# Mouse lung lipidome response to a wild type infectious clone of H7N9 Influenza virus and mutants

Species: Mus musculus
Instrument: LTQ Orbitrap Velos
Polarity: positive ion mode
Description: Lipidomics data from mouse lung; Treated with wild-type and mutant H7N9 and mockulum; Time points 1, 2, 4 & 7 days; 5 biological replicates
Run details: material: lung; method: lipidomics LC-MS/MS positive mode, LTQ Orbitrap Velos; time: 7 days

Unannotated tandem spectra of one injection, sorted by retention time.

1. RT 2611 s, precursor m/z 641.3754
194.9733,100
283.2889,7
355.9862,7
456.2810,5
469.4532,5
565.6635,4
578.5489,8
581.3268,4
585.3621,5
595.8030,7
596.7919,6
622.9093,9
623.6052,16
624.4832,12

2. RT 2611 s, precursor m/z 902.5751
125.1510,5
184.0733,16
198.9744,41
286.9895,13
331.8435,6
585.4163,6
639.5704,8
768.4296,9
791.4835,11
815.4628,9
817.4980,100
834.1444,7
842.5161,11
854.3854,8

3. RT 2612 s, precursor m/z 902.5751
286.9976,18
469.5058,8
470.4403,13
603.7163,14
717.6809,9
791.6554,9
815.4050,17
816.5553,6
817.5682,100
820.7723,6
842.7191,18
844.6499,21
884.6566,17
885.8829,8

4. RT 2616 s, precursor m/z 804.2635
222.9768,6
267.0006,7
280.9869,43
297.0477,11
340.9802,16
355.0349,45
371.1165,55
389.1140,6
429.0913,56
445.1084,52
503.0677,100
503.8336,5
519.1000,24
741.0372,68

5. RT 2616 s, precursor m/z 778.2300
183.9889,17
281.0825,11
355.0846,7
357.1521,11
371.1336,12
373.1768,8
431.0790,16
446.1627,7
447.1715,14
503.1366,12
504.1810,14
505.1844,21
521.2577,11
743.0560,100

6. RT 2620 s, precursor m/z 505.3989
281.0401,9
283.0681,31
290.1267,7
343.0807,11
386.2365,7
387.2824,7
400.9257,7
417.0592,15
421.2678,8
442.5339,9
460.3428,100
461.1316,9
487.5055,44
489.0599,47

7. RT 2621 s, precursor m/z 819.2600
194.9487,3
198.9037,2
575.5435,19
601.5625,100
602.5472,72
625.5074,7
633.6317,2
634.6970,2
647.5310,68
665.6594,2

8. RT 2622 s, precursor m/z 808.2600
184.0074,5
281.0480,5
357.0846,5
373.1449,8
375.2035,4
431.1302,6
447.2488,6
505.1610,11
506.2126,7
507.1804,7
623.5109,100
667.7458,6
745.1329,18
789.6560,4

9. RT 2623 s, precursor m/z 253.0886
85.0763,3
125.1189,3
155.0445,6
169.0057,6
177.1169,5
179.1320,4
193.0400,13
195.0738,45
197.1230,3
210.9985,77
217.2226,16
225.1329,5
235.1426,100
235.8943,3

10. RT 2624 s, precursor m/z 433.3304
99.1023,18
127.0466,54
141.0454,55
148.9263,26
210.9180,5
275.0810,98
289.0608,100
293.1023,29
307.2247,27
318.9460,8
320.9142,48
322.9133,34
415.2148,15
416.3222,7

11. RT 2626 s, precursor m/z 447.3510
99.1235,14
141.1003,64
148.9822,6
287.8920,2
289.1198,100
307.1993,21

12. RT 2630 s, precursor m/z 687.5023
154.8999,11
210.9218,8
239.1169,3
295.1708,5
375.1997,32
393.2265,32
430.0762,4
431.1089,8
432.0200,4
449.2404,9
551.4972,27
552.4884,4
669.5088,3
687.5058,100

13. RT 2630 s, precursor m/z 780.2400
124.9999,3
184.0733,100
185.0770,14
186.0777,3
198.9740,2

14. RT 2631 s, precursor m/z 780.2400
183.9489,100
184.9812,16
356.9615,11
373.1651,12
431.0604,15
505.1479,18
506.2822,19
507.1060,16
563.4908,70
639.5593,26
721.5682,15
735.4956,11
745.1320,87
762.5873,12

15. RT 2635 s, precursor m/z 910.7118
282.9627,47
628.7392,23
649.6763,23
650.6328,100
651.6200,25
654.4741,19
725.5791,54
791.5505,42
824.0007,18
847.6191,20
850.4548,17
851.5967,20
892.6132,19
893.6235,19

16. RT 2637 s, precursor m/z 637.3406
255.0785,2
281.1306,5
297.1259,1
311.1411,10
337.1935,6
353.1879,2
367.2037,15
375.1124,8
385.2142,5
393.0868,1
431.1748,51
525.1790,4
581.2407,8
637.3423,100

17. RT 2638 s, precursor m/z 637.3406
215.0546,3
229.0338,4
285.0893,5
297.0715,13
311.0959,3
337.1716,3
353.1288,21
367.1855,11
375.0734,35
385.1933,3
417.1394,3
431.1956,100
432.1517,9
581.2775,26

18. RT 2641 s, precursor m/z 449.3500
99.0907,20
100.1390,11
141.1049,78
142.1079,60
143.1236,13
148.9941,6
150.0362,3
289.2444,34
290.1853,100
291.1516,97
307.2738,7
308.1867,19
309.2057,21
431.3215,11

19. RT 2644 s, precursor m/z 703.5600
184.0269,100
184.9974,30
185.9767,11
685.6346,18

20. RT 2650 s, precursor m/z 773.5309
183.9724,67
185.1089,9
339.2417,9
388.3112,10
433.3068,17
434.3372,31
435.3077,20
460.3651,10
601.0222,7
601.6515,86
675.7809,10
728.6909,8
755.7069,100
756.6949,7

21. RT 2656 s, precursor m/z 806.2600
184.0608,72
281.0185,55
357.0869,36
371.2104,36
429.1993,35
431.1566,47
447.1362,41
504.1476,55
505.1519,100
621.6730,54
724.6573,38
742.5801,39
743.2582,81
788.6122,49

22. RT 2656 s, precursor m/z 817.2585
184.0734,58
185.0773,5
193.0372,6
195.0032,3
198.9743,100
216.9852,7
327.2268,3
461.2047,2
513.2580,7
515.2697,3
535.2423,9
537.2559,3
743.4578,4
799.4952,3

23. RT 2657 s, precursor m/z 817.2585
183.9617,42
198.8681,100
535.3004,28
599.5963,62
600.5038,57
624.6021,18
631.6158,68
632.5914,64
645.5837,35
663.4517,17
743.5518,13
757.2924,24
798.6436,22
799.6639,28

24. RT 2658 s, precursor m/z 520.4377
155.0944,12
169.1776,8
390.2798,11
419.3363,9
430.0964,9
457.2133,15
460.3765,13
462.2495,16
475.2683,100
484.4464,8
501.5116,33
502.4135,67
503.2924,73
504.1721,17

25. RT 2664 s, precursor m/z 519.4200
281.0556,20
327.1537,4
400.6889,6
415.1201,11
429.1349,7
456.4132,4
459.2579,8
460.2322,9
461.4098,9
473.4284,6
474.3847,25
501.5511,100
502.3674,12
503.2054,26

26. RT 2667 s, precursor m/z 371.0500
129.0198,14
147.0307,12
194.9982,22
241.1571,12
259.1736,50
268.2107,3
286.9249,3
295.0317,15
311.1735,8
325.3677,5
329.0006,100
329.8146,3
352.9965,29
355.1060,58

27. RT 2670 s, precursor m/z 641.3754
194.9586,100
456.3586,7
517.5048,37
518.5349,7
536.1584,5
577.5461,5
578.6228,9
581.4594,5
595.9124,6
596.5370,7
599.2994,5
622.9229,8
623.6523,21
624.5372,11

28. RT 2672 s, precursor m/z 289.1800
106.1452,23
107.1021,20
114.0886,8
163.1272,7
189.2061,20
225.1143,10
228.2363,8
229.0619,15
243.2221,14
244.2141,9
247.1714,17
261.0553,7
271.1894,100
272.1222,30

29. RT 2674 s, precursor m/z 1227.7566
335.9759,41
520.6265,34
849.3226,41
899.5551,39
913.0291,28
913.8184,37
983.4824,29
1064.5767,33
1142.6649,28
1169.8276,27
1181.9890,50
1195.9900,47
1201.6027,27
1209.9242,100

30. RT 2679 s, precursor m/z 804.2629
183.9933,69
281.0131,44
297.1120,16
355.0567,45
371.0642,61
429.0974,67
445.1211,56
503.0821,100
519.1182,32
619.6263,29
663.6324,14
741.0867,68
745.5973,12
786.6820,16

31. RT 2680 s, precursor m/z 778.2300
184.0524,100
355.1910,7
361.2835,23
371.1302,8
373.1410,9
418.2846,52
431.0926,9
445.1139,6
503.2360,7
505.2117,20
718.5421,13
742.6396,8
743.2538,48
760.5726,40

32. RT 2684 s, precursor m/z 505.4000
281.1585,23
283.0960,47
342.9866,16
417.0934,38
442.3347,18
447.2782,19
459.4448,19
460.3759,100
461.4748,14
469.3845,12
487.4085,65
488.3573,32
489.1584,24
496.8721,12

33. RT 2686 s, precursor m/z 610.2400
104.1071,44
105.1104,9
149.0448,15
184.0732,100
185.0767,21
221.0842,24
239.0949,11
281.0513,15
285.0095,32
299.0617,16
355.0697,76
400.9847,11
418.9965,7
591.4588,7

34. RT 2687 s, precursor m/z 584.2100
237.0792,100
238.0797,31
239.0758,57
311.0979,5
313.0962,4

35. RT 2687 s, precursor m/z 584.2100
237.0689,16
238.0567,7
239.0297,12
373.0927,4
534.3579,6
535.2101,100

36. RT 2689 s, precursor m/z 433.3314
85.0870,31
127.0565,64
141.0333,66
148.9487,18
210.9064,6
275.1263,100
289.0883,95
293.1331,30
307.1831,26
320.9144,48
322.9685,39
345.1402,11
415.2992,20
416.2937,6

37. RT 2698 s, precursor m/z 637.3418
281.1207,3
311.1151,4
319.0095,2
337.1474,5
353.1718,7
367.1983,12
375.1133,42
385.2001,4
417.1701,4
431.1743,100
432.1095,5
581.3051,7

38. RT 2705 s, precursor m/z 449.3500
85.0870,23
86.0996,8
99.0460,18
100.1007,11
141.0207,61
142.0759,53
143.0852,15
149.0023,10
289.0689,41
290.1177,95
291.1107,100
308.1547,23
309.1524,17
431.4523,18

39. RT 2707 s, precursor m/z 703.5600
183.9877,100
184.9947,26
185.9815,12
685.5956,21

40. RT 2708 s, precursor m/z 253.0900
125.0766,5
137.0713,7
165.1604,5
169.0872,9
175.0142,10
193.0236,22
194.9926,85
197.1012,12
207.2379,10
210.9777,87
217.1658,24
225.2024,10
235.1111,100
236.0983,6

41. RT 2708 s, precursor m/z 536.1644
147.0656,5
149.0449,59
167.0554,13
221.0843,12
223.0635,10
225.0431,4
239.0949,6
281.0512,82
299.0619,100
326.9657,7
341.0178,11
344.9763,23
359.0286,15
415.0367,47

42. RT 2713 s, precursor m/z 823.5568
95.0858,4
104.1071,13
120.9659,4
184.0733,74
185.0770,7
206.0547,5
222.0137,19
293.2267,4
305.9807,100
311.2374,9
341.3051,14
385.2739,9
538.4551,3
646.4576,10

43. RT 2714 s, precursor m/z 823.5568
183.9848,12
305.9474,56
311.2271,7
341.3386,24
385.3121,34
628.7542,9
638.6212,38
651.6420,12
721.6460,7
722.6486,9
764.5941,9
787.5992,27
805.5106,100
806.5731,20

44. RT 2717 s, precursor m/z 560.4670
155.0962,7
415.2967,6
419.3474,6
420.3973,5
428.7822,6
461.4431,100
479.3269,9
497.3432,20
503.5113,6
514.6546,6
515.3662,19
542.4858,34
543.5240,14
551.7947,6

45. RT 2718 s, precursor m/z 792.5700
403.3282,3
437.2458,19
463.2881,16
575.5348,100
605.5901,8
606.6056,14
607.6017,76
621.6344,5
651.5974,31
729.4363,4
733.5170,3
734.5948,3
774.6691,10
775.6952,5

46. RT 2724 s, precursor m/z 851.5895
102.0551,100
124.9376,25
184.0725,32
211.9697,13
243.9956,71
245.0025,8
284.0271,29
374.2099,7
437.2011,9
490.2282,6
679.5025,7
750.4521,13
793.5043,7
819.4760,41

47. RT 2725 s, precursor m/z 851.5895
324.2663,31
385.2625,18
465.3412,3
496.3629,5
566.2444,31
607.5109,100
608.1297,4
792.6851,2
793.5719,3
806.5000,26
833.4834,4

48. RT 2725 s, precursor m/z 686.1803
149.0448,9
184.0733,5
223.0636,25
225.0428,15
266.9992,6
281.0513,21
285.0097,36
299.0617,27
341.0179,14
355.0698,100
359.0284,20
360.0286,5
361.0251,9
429.0887,7

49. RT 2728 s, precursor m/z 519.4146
281.1018,5
415.1007,28
416.0959,10
419.3639,6
429.1288,9
431.2651,5
459.2575,7
461.4721,6
474.4217,36
500.4720,64
501.5212,100
502.5122,15
503.2358,54
507.8099,7

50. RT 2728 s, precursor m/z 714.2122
154.9765,42
211.0345,32
265.2307,49
303.2532,28
355.0798,43
371.0903,60
375.2457,77
393.2507,74
401.3625,19
419.3153,27
449.3026,30
577.5839,100
578.6317,52
669.4391,20

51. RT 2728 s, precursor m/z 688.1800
155.0099,14
223.0639,29
281.0514,18
283.0484,12
285.0100,34
286.0098,12
287.0066,18
299.0611,20
301.0579,15
343.0152,12
355.0701,83
356.0706,40
357.0679,100
361.0268,14

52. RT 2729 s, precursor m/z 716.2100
95.0861,3
98.9847,2
124.9997,3
155.0107,19
156.0145,3
157.0154,2
184.0734,100
211.0364,8
376.2339,3

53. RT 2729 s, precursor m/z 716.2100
183.9416,100
266.2198,6
355.0897,13
356.1414,12
356.9906,22
371.0541,24
372.0999,21
373.0625,27
376.2592,9
395.2701,8
579.4495,22
657.5096,12
698.5508,21
699.5710,8

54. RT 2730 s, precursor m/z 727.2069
95.0856,3
146.9818,100
184.0733,49
185.0774,4
413.2052,2
521.4562,23
522.4593,23
543.4379,37
544.4410,33
607.5641,3
629.4833,2
629.5585,2
667.4240,8
668.4323,10

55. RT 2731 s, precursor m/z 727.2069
184.0362,10
543.4935,15
544.5797,10
607.6586,3
629.5737,11
667.5127,100
668.4844,57
681.5499,2
682.5555,7
708.5886,2
709.6179,4

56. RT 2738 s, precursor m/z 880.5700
184.0005,100
184.9613,25
185.9540,11
286.9878,3
552.4624,2
569.5535,3
570.3899,3
575.5480,11
607.7170,2
695.7048,5
793.6174,26
794.6764,3
820.6741,3
862.5165,5

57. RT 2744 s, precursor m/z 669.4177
430.9347,43
432.0863,63
474.2107,14
503.2030,21
504.0775,85
522.0707,13
544.4435,9
563.2038,35
564.1673,100
571.4767,14
611.4089,20
613.3834,22
624.5481,21
651.3378,34

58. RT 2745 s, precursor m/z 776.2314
183.9979,100
281.0012,17
355.0659,14
371.0561,30
429.0610,24
445.1875,20
503.0699,46
591.5688,18
593.5203,15
717.5385,68
740.4661,19
741.1541,66
757.6685,22
758.6017,65

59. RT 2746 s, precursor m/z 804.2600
183.9581,100
281.0716,6
354.9467,8
371.1218,6
429.1422,7
444.3176,4
445.1122,6
503.1129,13
518.9734,6
619.6354,10
741.2444,13
744.5259,6
745.6255,5
786.5924,11

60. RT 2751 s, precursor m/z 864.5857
258.1014,20
563.1841,16
579.1484,45
607.5900,39
679.6019,100
724.7491,16
726.7212,24
763.6334,17
777.6187,18
804.7811,15
806.7042,28
832.5808,18
846.7367,27
864.5854,36
